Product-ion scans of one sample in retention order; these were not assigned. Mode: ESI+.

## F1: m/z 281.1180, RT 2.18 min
165.056 : 11%
150.080 : 49%
147.045 : 14%
137.077 : 11%
136.076 : 100%
136.063 : 15%
120.082 : 6%
119.055 : 6%
119.049 : 19%
103.059 : 7%
91.057 : 19%
91.050 : 9%
72.087 : 11%
72.079 : 27%

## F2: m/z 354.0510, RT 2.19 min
221.059 : 10%
183.043 : 8%
182.079 : 8%
180.067 : 8%
178.047 : 9%
177.041 : 38%
177.033 : 58%
156.077 : 7%
147.011 : 9%
130.050 : 100%
122.009 : 35%
113.033 : 14%
112.040 : 19%
74.006 : 10%

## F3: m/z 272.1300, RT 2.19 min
218.191 : 11%
217.188 : 11%
163.048 : 15%
158.067 : 11%
155.080 : 16%
135.056 : 10%
127.085 : 14%
122.028 : 100%
122.021 : 21%
121.033 : 13%
94.033 : 31%
94.028 : 71%
70.067 : 18%
70.062 : 31%

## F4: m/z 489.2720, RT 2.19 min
472.280 : 39%
392.220 : 26%
310.142 : 43%
310.126 : 30%
292.117 : 100%
275.176 : 28%
262.106 : 30%
246.125 : 28%
244.094 : 31%
200.135 : 29%
130.103 : 27%
129.103 : 47%
129.098 : 41%
84.086 : 70%

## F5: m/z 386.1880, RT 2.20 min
207.162 : 11%
206.154 : 100%
188.143 : 10%
164.108 : 8%
148.113 : 11%
138.092 : 6%
119.086 : 10%
112.075 : 6%
84.080 : 5%

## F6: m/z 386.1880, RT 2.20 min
207.154 : 8%
206.154 : 100%
189.131 : 6%
188.141 : 6%
148.112 : 11%
138.090 : 10%
119.086 : 5%
112.077 : 16%

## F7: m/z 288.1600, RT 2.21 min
175.116 : 4%
156.082 : 24%
146.052 : 4%
144.082 : 100%
112.114 : 6%
104.110 : 6%
72.082 : 18%
70.069 : 5%

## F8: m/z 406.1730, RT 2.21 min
259.124 : 6%
245.156 : 10%
244.155 : 100%
232.116 : 4%
232.086 : 4%
144.070 : 6%
112.113 : 10%
109.030 : 9%
97.030 : 5%

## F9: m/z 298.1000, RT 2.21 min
262.105 : 15%
235.116 : 12%
234.114 : 100%
216.100 : 12%
156.086 : 20%
156.078 : 9%
144.084 : 10%
132.081 : 35%
131.058 : 38%
130.067 : 23%
120.082 : 38%
108.045 : 9%
105.072 : 12%
91.052 : 9%

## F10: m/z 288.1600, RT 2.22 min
229.099 : 12%
212.128 : 6%
156.087 : 16%
156.080 : 15%
144.087 : 29%
144.080 : 100%
143.079 : 5%
127.049 : 6%
127.040 : 8%
112.120 : 7%
112.110 : 9%
86.097 : 6%
72.085 : 14%
72.079 : 10%

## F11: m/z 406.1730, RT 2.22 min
388.199 : 4%
245.162 : 8%
244.157 : 100%
242.108 : 4%
227.078 : 4%
127.049 : 6%
126.061 : 4%
82.068 : 4%

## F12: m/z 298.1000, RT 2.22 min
280.108 : 17%
262.106 : 20%
234.114 : 100%
216.107 : 16%
198.092 : 23%
156.080 : 35%
144.081 : 22%
132.081 : 45%
131.058 : 29%
130.066 : 43%
120.081 : 84%
103.057 : 16%
91.053 : 32%
87.030 : 20%

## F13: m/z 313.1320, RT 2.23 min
202.062 : 8%
184.120 : 12%
183.090 : 8%
180.093 : 9%
155.095 : 52%
136.063 : 13%
130.056 : 7%
120.082 : 8%
114.057 : 6%
112.096 : 13%
112.087 : 56%
97.025 : 6%
70.073 : 15%
70.065 : 100%

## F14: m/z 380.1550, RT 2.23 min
322.112 : 13%
321.108 : 100%
296.174 : 6%
278.115 : 13%
278.100 : 17%
263.081 : 7%
251.092 : 8%
177.057 : 11%
167.071 : 66%
130.056 : 6%
116.072 : 4%
107.050 : 16%

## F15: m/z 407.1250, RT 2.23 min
390.176 : 20%
366.096 : 16%
365.106 : 16%
260.105 : 31%
245.161 : 49%
245.100 : 60%
244.159 : 100%
231.097 : 22%
162.077 : 17%
162.057 : 19%
146.071 : 16%
116.049 : 16%
110.038 : 25%
75.027 : 16%

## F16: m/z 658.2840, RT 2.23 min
641.255 : 5%
497.249 : 32%
496.247 : 100%
408.159 : 8%

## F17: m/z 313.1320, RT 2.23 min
232.030 : 8%
210.180 : 7%
200.062 : 7%
184.117 : 7%
162.092 : 11%
155.094 : 52%
151.091 : 8%
136.064 : 26%
120.080 : 7%
115.085 : 7%
112.091 : 36%
112.084 : 16%
96.048 : 9%
70.065 : 100%

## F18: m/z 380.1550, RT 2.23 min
322.106 : 8%
321.109 : 100%
296.163 : 5%
284.173 : 5%
278.106 : 18%
278.097 : 6%
251.094 : 14%
219.064 : 6%
187.115 : 6%
169.134 : 5%
167.072 : 63%
107.047 : 5%
98.105 : 5%
70.068 : 5%

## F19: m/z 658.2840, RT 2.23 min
641.265 : 7%
497.260 : 18%
497.241 : 10%
496.246 : 100%
332.128 : 5%
328.137 : 4%

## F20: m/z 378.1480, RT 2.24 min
295.168 : 65%
249.160 : 12%
216.120 : 11%
216.082 : 10%
196.093 : 14%
174.077 : 71%
150.091 : 18%
128.075 : 21%
128.064 : 10%
127.042 : 18%
114.055 : 100%
110.061 : 21%
109.030 : 22%
96.047 : 10%

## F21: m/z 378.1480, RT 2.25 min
295.165 : 36%
249.164 : 9%
216.125 : 13%
196.097 : 10%
174.077 : 59%
156.066 : 14%
150.093 : 11%
128.075 : 16%
127.039 : 23%
114.055 : 100%
110.060 : 9%
109.034 : 12%
109.026 : 10%
96.047 : 13%

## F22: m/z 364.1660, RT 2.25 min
346.187 : 15%
236.129 : 5%
232.155 : 14%
217.117 : 10%
216.112 : 6%
215.148 : 8%
214.143 : 100%
196.133 : 9%
85.032 : 5%

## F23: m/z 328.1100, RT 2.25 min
264.130 : 31%
264.117 : 16%
245.105 : 17%
244.102 : 38%
198.087 : 17%
175.124 : 15%
142.056 : 12%
133.084 : 12%
132.086 : 48%
132.079 : 100%
130.068 : 13%
128.071 : 14%
120.087 : 21%
120.082 : 52%

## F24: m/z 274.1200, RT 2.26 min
230.142 : 12%
229.136 : 100%
216.135 : 4%
214.148 : 5%
145.084 : 15%
145.076 : 46%
130.066 : 30%
118.071 : 6%
118.063 : 22%
86.101 : 9%
84.086 : 4%
84.081 : 14%

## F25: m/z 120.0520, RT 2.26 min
118.064 : 9%
106.065 : 6%
105.059 : 10%
104.061 : 4%
104.053 : 5%
103.054 : 60%
102.050 : 8%
102.037 : 4%
92.064 : 4%
92.056 : 5%
91.052 : 16%
77.040 : 100%
77.035 : 32%
51.022 : 5%

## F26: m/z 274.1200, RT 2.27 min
230.136 : 13%
229.135 : 100%
154.938 : 6%
151.035 : 4%
147.099 : 4%
145.082 : 8%
145.074 : 28%
130.067 : 14%
118.071 : 5%
118.065 : 15%
98.979 : 4%
86.101 : 5%
84.092 : 4%

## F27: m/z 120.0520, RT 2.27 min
118.064 : 11%
104.059 : 8%
103.054 : 61%
102.049 : 5%
91.057 : 39%
91.052 : 13%
78.042 : 5%
77.037 : 100%
65.042 : 4%

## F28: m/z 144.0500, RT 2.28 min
129.055 : 9%
128.051 : 100%
127.058 : 18%
127.052 : 9%
117.059 : 17%
116.056 : 11%
115.062 : 25%
115.052 : 37%
103.054 : 24%
101.039 : 21%
96.067 : 7%
91.057 : 21%
78.045 : 7%
77.041 : 33%

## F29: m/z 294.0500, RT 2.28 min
232.058 : 4%
204.030 : 9%
187.056 : 12%
186.055 : 100%
174.063 : 9%
174.054 : 27%
160.039 : 5%
148.040 : 9%
147.044 : 5%
130.030 : 13%
120.081 : 11%

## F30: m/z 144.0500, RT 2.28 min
142.063 : 18%
128.050 : 100%
127.055 : 76%
126.050 : 13%
118.063 : 13%
117.071 : 16%
117.061 : 24%
117.056 : 21%
115.054 : 72%
103.057 : 12%
101.037 : 9%
91.059 : 30%
77.039 : 24%
77.033 : 9%

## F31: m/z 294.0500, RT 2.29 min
232.064 : 18%
204.031 : 6%
187.060 : 6%
186.056 : 100%
174.056 : 35%
148.037 : 8%
147.043 : 5%
130.029 : 9%
120.081 : 5%

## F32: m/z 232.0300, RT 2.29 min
186.056 : 100%
174.064 : 5%
174.052 : 12%
173.080 : 5%
160.043 : 21%
158.060 : 5%
148.043 : 17%
147.044 : 7%
144.047 : 5%
131.038 : 6%
130.066 : 8%
130.029 : 88%
127.073 : 8%
107.051 : 5%

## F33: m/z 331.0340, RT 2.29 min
270.149 : 12%
215.052 : 100%
197.133 : 38%
170.065 : 17%
163.096 : 12%
144.082 : 10%
129.068 : 24%
127.078 : 11%
113.069 : 15%
100.065 : 13%
86.105 : 11%
86.095 : 12%
84.079 : 19%
84.047 : 30%

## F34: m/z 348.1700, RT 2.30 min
288.149 : 6%
233.157 : 5%
184.105 : 7%
145.106 : 4%
145.077 : 20%
144.103 : 100%
144.066 : 7%
130.052 : 4%
129.076 : 9%
119.051 : 5%
84.082 : 38%

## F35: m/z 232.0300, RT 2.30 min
186.056 : 96%
174.055 : 20%
160.046 : 6%
160.039 : 10%
148.044 : 12%
147.046 : 14%
144.043 : 12%
133.028 : 6%
131.051 : 7%
130.066 : 6%
130.030 : 100%
127.075 : 12%
104.025 : 7%

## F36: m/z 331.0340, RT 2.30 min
314.128 : 27%
286.081 : 18%
256.193 : 18%
216.065 : 18%
215.140 : 18%
215.055 : 100%
197.130 : 50%
172.117 : 22%
155.079 : 22%
144.081 : 40%
143.049 : 17%
129.064 : 24%
86.104 : 20%
86.096 : 72%

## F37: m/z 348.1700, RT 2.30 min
306.166 : 4%
302.054 : 5%
201.124 : 6%
187.083 : 4%
156.078 : 4%
145.111 : 7%
145.077 : 7%
144.101 : 100%
144.068 : 5%
129.081 : 8%
84.081 : 36%

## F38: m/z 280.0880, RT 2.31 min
234.113 : 43%
202.049 : 36%
201.046 : 22%
200.069 : 18%
156.081 : 37%
144.082 : 32%
136.072 : 29%
132.082 : 60%
131.057 : 20%
130.065 : 33%
120.082 : 100%
103.058 : 32%
103.051 : 20%
91.054 : 36%

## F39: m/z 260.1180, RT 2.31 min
214.148 : 100%
174.061 : 24%
170.063 : 25%
170.053 : 29%
156.103 : 30%
145.072 : 21%
140.072 : 24%
128.105 : 32%
122.061 : 20%
88.042 : 24%
87.037 : 36%
87.030 : 41%
86.098 : 34%
86.092 : 21%

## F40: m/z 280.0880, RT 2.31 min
202.050 : 100%
201.047 : 22%
200.071 : 22%
172.077 : 20%
170.136 : 23%
144.079 : 22%
136.076 : 25%
136.062 : 28%
132.078 : 40%
130.065 : 47%
120.082 : 85%
105.071 : 21%
91.058 : 42%
87.030 : 24%

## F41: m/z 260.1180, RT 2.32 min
215.151 : 20%
214.149 : 100%
170.060 : 88%
156.110 : 21%
145.074 : 58%
131.094 : 16%
129.063 : 20%
127.064 : 16%
126.138 : 16%
116.075 : 17%
105.031 : 24%
88.043 : 23%
87.033 : 38%
86.098 : 22%

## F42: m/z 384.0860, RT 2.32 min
252.073 : 100%
234.074 : 5%
234.063 : 14%
206.069 : 6%
192.053 : 9%
188.055 : 6%
162.076 : 11%
136.064 : 8%

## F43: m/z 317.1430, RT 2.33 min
258.073 : 20%
255.109 : 12%
254.130 : 18%
201.124 : 23%
175.120 : 12%
174.081 : 29%
163.040 : 21%
156.097 : 19%
141.067 : 20%
128.070 : 23%
114.055 : 100%
112.092 : 20%
96.042 : 16%
86.098 : 30%

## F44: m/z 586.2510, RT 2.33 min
569.265 : 20%
568.260 : 100%
262.169 : 6%
245.158 : 4%
244.154 : 58%
226.146 : 4%

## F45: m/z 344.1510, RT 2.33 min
201.131 : 38%
201.120 : 37%
182.046 : 33%
129.105 : 28%
123.047 : 33%
117.069 : 24%
116.073 : 100%
116.067 : 58%
114.101 : 23%
102.057 : 34%
86.097 : 46%
84.045 : 24%
72.082 : 33%
70.065 : 60%

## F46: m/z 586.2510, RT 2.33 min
569.276 : 13%
569.257 : 23%
568.259 : 100%
262.165 : 4%
245.159 : 5%
244.155 : 73%

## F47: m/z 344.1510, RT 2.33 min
284.123 : 26%
272.112 : 19%
240.161 : 27%
231.100 : 27%
227.102 : 26%
201.123 : 63%
183.060 : 21%
182.047 : 83%
144.080 : 18%
129.100 : 18%
116.071 : 100%
103.058 : 19%
72.081 : 41%
70.068 : 25%

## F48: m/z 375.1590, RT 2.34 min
229.117 : 13%
227.071 : 18%
212.091 : 80%
200.142 : 22%
187.108 : 61%
183.116 : 15%
181.070 : 16%
181.060 : 13%
166.098 : 14%
166.086 : 100%
141.105 : 68%
130.056 : 19%
129.066 : 12%
87.056 : 24%

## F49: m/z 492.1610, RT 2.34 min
408.165 : 5%
407.162 : 18%
385.180 : 4%
310.178 : 5%
286.084 : 22%
278.116 : 6%
261.101 : 9%
260.103 : 100%
175.118 : 7%

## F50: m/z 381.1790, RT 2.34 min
336.188 : 9%
252.089 : 11%
251.101 : 30%
251.090 : 75%
221.048 : 8%
220.121 : 11%
219.066 : 46%
207.062 : 8%
191.079 : 8%
177.055 : 100%
136.079 : 12%
120.084 : 10%
120.078 : 9%
114.106 : 9%

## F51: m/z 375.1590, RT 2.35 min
229.119 : 14%
227.065 : 25%
213.098 : 12%
212.095 : 85%
200.142 : 20%
187.108 : 49%
181.069 : 11%
181.056 : 12%
166.086 : 100%
141.103 : 50%
129.064 : 12%
87.055 : 36%
86.101 : 14%
86.095 : 11%

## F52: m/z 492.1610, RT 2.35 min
492.158 : 14%
415.823 : 9%
407.153 : 40%
331.144 : 10%
308.163 : 13%
286.083 : 33%
260.120 : 22%
260.103 : 100%
187.145 : 13%
187.073 : 10%
185.070 : 9%
183.064 : 18%
180.078 : 11%
175.118 : 9%

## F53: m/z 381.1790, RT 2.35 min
364.186 : 13%
322.179 : 8%
251.094 : 86%
220.116 : 8%
220.070 : 8%
219.068 : 26%
219.059 : 9%
177.056 : 100%
145.026 : 13%
136.080 : 13%
136.072 : 10%
131.126 : 7%
120.085 : 9%
114.106 : 10%

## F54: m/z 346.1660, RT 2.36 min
247.130 : 10%
185.166 : 42%
183.119 : 10%
183.065 : 75%
181.060 : 10%
172.105 : 13%
164.035 : 12%
155.068 : 20%
123.046 : 13%
105.065 : 15%
86.102 : 44%
86.097 : 100%
84.081 : 16%
72.080 : 15%

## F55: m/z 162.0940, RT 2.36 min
147.104 : 10%
146.097 : 100%
146.027 : 24%
136.043 : 12%
132.084 : 14%
121.088 : 34%
120.076 : 11%
117.058 : 31%
117.037 : 14%
116.050 : 25%
108.049 : 11%
91.053 : 15%
89.041 : 19%
80.051 : 26%

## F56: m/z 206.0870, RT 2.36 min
188.101 : 13%
160.122 : 19%
160.114 : 25%
160.039 : 39%
158.103 : 13%
147.094 : 24%
146.099 : 20%
145.089 : 19%
132.044 : 69%
124.046 : 51%
124.038 : 100%
120.084 : 18%
105.070 : 14%
80.053 : 24%

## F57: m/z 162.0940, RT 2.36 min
147.096 : 11%
146.097 : 100%
146.025 : 25%
132.081 : 9%
132.049 : 11%
121.089 : 19%
120.079 : 8%
118.031 : 9%
116.049 : 23%
107.053 : 10%
91.053 : 13%
89.039 : 7%
80.051 : 20%
77.039 : 9%

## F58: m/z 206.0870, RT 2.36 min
188.105 : 9%
176.082 : 7%
160.112 : 20%
160.039 : 21%
158.101 : 10%
148.124 : 10%
145.087 : 9%
132.075 : 7%
132.043 : 29%
125.044 : 7%
124.048 : 14%
124.038 : 100%
120.079 : 7%
91.055 : 20%

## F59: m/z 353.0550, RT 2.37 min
228.093 : 7%
225.065 : 7%
192.097 : 32%
192.086 : 100%
177.144 : 7%
174.084 : 27%
174.072 : 10%
171.025 : 10%
147.052 : 16%
145.080 : 9%
142.070 : 9%
129.109 : 9%
103.082 : 7%
84.086 : 8%

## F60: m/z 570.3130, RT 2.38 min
553.309 : 39%
508.085 : 25%
478.270 : 27%
426.156 : 22%
414.251 : 23%
414.224 : 33%
331.097 : 36%
285.164 : 100%
268.145 : 46%
209.105 : 23%
208.110 : 41%
197.133 : 21%
183.155 : 39%
157.112 : 21%

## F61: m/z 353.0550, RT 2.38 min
250.185 : 10%
238.076 : 5%
235.125 : 5%
225.070 : 6%
203.000 : 5%
199.094 : 11%
199.014 : 7%
192.088 : 100%
183.096 : 8%
175.043 : 5%
146.058 : 10%
136.077 : 5%
126.059 : 7%
121.091 : 5%

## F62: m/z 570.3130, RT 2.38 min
553.315 : 41%
552.291 : 42%
552.215 : 63%
409.153 : 47%
397.210 : 45%
268.140 : 47%
263.114 : 57%
263.074 : 44%
245.114 : 56%
244.093 : 77%
240.150 : 59%
177.052 : 46%
166.070 : 100%
143.072 : 43%

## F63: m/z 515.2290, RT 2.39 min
497.247 : 8%
432.094 : 10%
354.220 : 14%
353.216 : 31%
353.203 : 46%
336.197 : 13%
335.197 : 100%
335.052 : 6%
318.168 : 28%
260.134 : 9%
238.072 : 15%
208.063 : 16%
172.112 : 7%
130.046 : 6%

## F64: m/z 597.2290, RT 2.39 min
580.285 : 5%
580.201 : 8%
550.139 : 8%
476.237 : 7%
436.222 : 6%
434.129 : 6%
418.179 : 5%
417.155 : 100%
319.169 : 8%
256.076 : 7%
256.063 : 28%
221.082 : 80%
182.037 : 8%
132.023 : 6%

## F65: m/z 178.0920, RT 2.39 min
148.075 : 13%
145.092 : 20%
145.085 : 19%
144.086 : 11%
136.111 : 21%
135.110 : 44%
134.095 : 72%
133.056 : 13%
122.093 : 19%
121.096 : 69%
121.086 : 100%
120.083 : 69%
115.043 : 18%
89.037 : 11%

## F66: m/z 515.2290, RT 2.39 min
354.217 : 6%
354.163 : 8%
353.207 : 45%
336.198 : 14%
335.198 : 100%
319.174 : 5%
318.174 : 14%
291.050 : 5%
238.074 : 5%
228.062 : 4%
208.059 : 10%
130.047 : 7%

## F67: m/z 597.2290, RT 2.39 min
445.294 : 9%
436.225 : 19%
434.131 : 11%
434.119 : 17%
418.152 : 13%
417.164 : 87%
417.147 : 84%
345.271 : 10%
257.060 : 12%
256.071 : 33%
247.004 : 10%
221.080 : 100%
130.071 : 10%
112.095 : 10%

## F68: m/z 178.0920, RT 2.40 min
160.115 : 7%
160.042 : 6%
145.088 : 14%
144.087 : 11%
135.107 : 17%
134.098 : 86%
132.084 : 7%
130.076 : 7%
122.095 : 10%
122.087 : 8%
121.093 : 100%
120.079 : 24%
106.065 : 8%
91.051 : 9%

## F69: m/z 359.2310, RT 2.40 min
301.120 : 8%
300.134 : 6%
297.130 : 5%
255.112 : 5%
247.131 : 5%
224.180 : 8%
203.083 : 18%
185.166 : 11%
132.056 : 5%
129.102 : 100%
116.073 : 12%
86.096 : 12%
84.082 : 29%
72.081 : 8%

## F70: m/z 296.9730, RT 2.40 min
249.000 : 50%
202.996 : 100%
176.976 : 25%
174.038 : 16%
173.039 : 78%
172.034 : 25%
147.026 : 53%
147.017 : 24%
127.034 : 66%
127.026 : 16%
125.029 : 23%
125.020 : 24%
101.021 : 38%
78.968 : 31%

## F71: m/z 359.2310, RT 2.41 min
345.235 : 7%
301.124 : 11%
300.134 : 7%
255.116 : 8%
231.174 : 7%
197.164 : 8%
185.167 : 7%
183.146 : 8%
158.090 : 8%
129.103 : 100%
127.048 : 7%
86.096 : 26%
84.086 : 20%
84.081 : 30%

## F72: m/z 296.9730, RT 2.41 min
249.004 : 51%
248.993 : 26%
202.998 : 64%
202.988 : 29%
173.040 : 53%
173.031 : 55%
172.039 : 31%
172.026 : 48%
149.035 : 19%
147.021 : 38%
127.034 : 100%
101.021 : 49%
101.016 : 58%
78.968 : 53%

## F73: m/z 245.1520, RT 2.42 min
182.068 : 20%
154.169 : 12%
140.109 : 17%
129.072 : 14%
127.057 : 12%
125.063 : 13%
103.055 : 12%
101.118 : 12%
100.113 : 100%
85.028 : 15%
84.081 : 13%
79.056 : 14%
72.085 : 16%
55.056 : 12%

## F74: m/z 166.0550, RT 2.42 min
148.077 : 25%
146.066 : 11%
121.089 : 10%
121.084 : 11%
120.087 : 39%
120.079 : 100%
103.054 : 96%
93.069 : 17%
91.063 : 32%
91.056 : 10%
84.966 : 21%
84.960 : 50%
77.042 : 11%
77.038 : 15%

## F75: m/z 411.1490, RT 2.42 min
394.179 : 4%
266.107 : 8%
224.046 : 5%
158.083 : 11%
150.096 : 5%
140.076 : 30%
140.067 : 28%
121.087 : 8%
116.071 : 8%
114.063 : 5%
112.080 : 100%
112.074 : 49%
110.059 : 38%
70.064 : 15%

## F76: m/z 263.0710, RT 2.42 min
200.077 : 42%
200.067 : 49%
186.095 : 25%
183.061 : 22%
182.062 : 40%
174.053 : 100%
172.071 : 26%
148.048 : 33%
148.037 : 73%
147.045 : 22%
134.098 : 28%
130.031 : 44%
103.055 : 38%
91.053 : 48%

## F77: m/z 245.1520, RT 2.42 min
228.161 : 12%
216.054 : 10%
182.158 : 16%
154.071 : 12%
144.079 : 7%
140.107 : 7%
125.058 : 9%
122.050 : 10%
118.061 : 8%
104.111 : 9%
100.113 : 100%
97.064 : 8%
79.057 : 7%
70.067 : 9%

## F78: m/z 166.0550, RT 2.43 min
149.075 : 12%
148.120 : 20%
148.111 : 11%
121.080 : 13%
121.066 : 10%
120.083 : 100%
103.058 : 18%
103.051 : 40%
84.971 : 15%
84.960 : 65%
83.935 : 16%
79.058 : 17%
77.038 : 9%
65.042 : 17%

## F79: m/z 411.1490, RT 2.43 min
266.100 : 5%
250.136 : 10%
184.078 : 4%
158.084 : 17%
140.077 : 7%
140.069 : 27%
127.044 : 4%
112.076 : 100%
110.072 : 9%
110.060 : 36%
70.066 : 6%
70.061 : 6%

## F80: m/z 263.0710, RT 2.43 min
200.080 : 92%
182.064 : 50%
174.055 : 100%
154.071 : 20%
148.040 : 68%
147.045 : 26%
130.065 : 17%
130.034 : 29%
130.026 : 45%
120.084 : 34%
120.077 : 28%
91.055 : 24%
71.046 : 17%
70.068 : 20%

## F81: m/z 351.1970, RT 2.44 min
306.208 : 7%
223.150 : 9%
222.150 : 100%
136.078 : 7%
130.091 : 5%
130.083 : 12%
120.089 : 6%
120.081 : 14%
84.081 : 19%

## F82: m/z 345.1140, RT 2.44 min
137.079 : 11%
136.076 : 100%
119.050 : 14%
91.052 : 5%

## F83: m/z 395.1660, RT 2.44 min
311.163 : 17%
267.067 : 21%
265.072 : 100%
235.106 : 23%
219.070 : 23%
215.143 : 16%
152.072 : 13%
141.073 : 15%
136.083 : 16%
136.076 : 14%
136.045 : 14%
132.101 : 14%
129.102 : 15%
120.084 : 17%

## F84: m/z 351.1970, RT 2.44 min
306.210 : 22%
223.152 : 5%
222.150 : 100%
192.073 : 6%
177.145 : 5%
130.087 : 20%
120.081 : 41%
84.083 : 20%
84.079 : 6%

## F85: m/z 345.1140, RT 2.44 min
183.068 : 5%
136.076 : 100%
123.048 : 6%
119.049 : 17%
91.055 : 11%
72.080 : 4%

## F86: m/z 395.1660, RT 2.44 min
336.150 : 14%
311.170 : 16%
311.157 : 12%
266.086 : 17%
265.071 : 100%
235.111 : 21%
219.067 : 72%
215.142 : 23%
194.123 : 13%
190.098 : 12%
175.121 : 11%
175.087 : 19%
132.103 : 13%
120.081 : 68%

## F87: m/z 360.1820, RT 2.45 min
301.149 : 7%
301.123 : 7%
227.112 : 7%
203.080 : 13%
186.172 : 9%
185.165 : 88%
172.094 : 8%
154.089 : 7%
148.061 : 50%
130.049 : 8%
87.097 : 8%
86.097 : 100%
84.079 : 12%
72.081 : 38%

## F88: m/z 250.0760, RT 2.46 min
233.060 : 12%
205.174 : 8%
204.079 : 7%
180.089 : 6%
175.043 : 8%
168.040 : 24%
168.029 : 100%
164.078 : 7%
163.050 : 51%
162.126 : 9%
146.033 : 12%
122.022 : 7%
105.039 : 6%
74.061 : 6%

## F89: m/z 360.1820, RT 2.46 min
301.125 : 10%
300.132 : 5%
247.130 : 12%
229.183 : 6%
203.081 : 6%
185.166 : 56%
172.098 : 12%
149.061 : 6%
148.060 : 31%
130.049 : 7%
129.101 : 13%
86.097 : 100%
84.045 : 5%
72.081 : 22%

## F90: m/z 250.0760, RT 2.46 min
233.055 : 16%
204.076 : 15%
176.084 : 11%
169.031 : 16%
168.033 : 100%
168.026 : 64%
163.049 : 86%
162.136 : 16%
145.037 : 14%
141.099 : 11%
132.081 : 9%
120.080 : 13%
93.076 : 10%
70.071 : 10%

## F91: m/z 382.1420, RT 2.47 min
252.104 : 5%
221.125 : 9%
220.120 : 100%
207.118 : 14%
207.107 : 7%
202.107 : 13%
136.073 : 6%
136.061 : 22%
120.083 : 20%
87.056 : 4%

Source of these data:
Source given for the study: cover crops
Preparation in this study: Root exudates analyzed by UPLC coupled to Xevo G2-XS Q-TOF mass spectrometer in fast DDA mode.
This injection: material: root exudate
Dataset: CoverCrop RootExudates LCMS/MS DDA
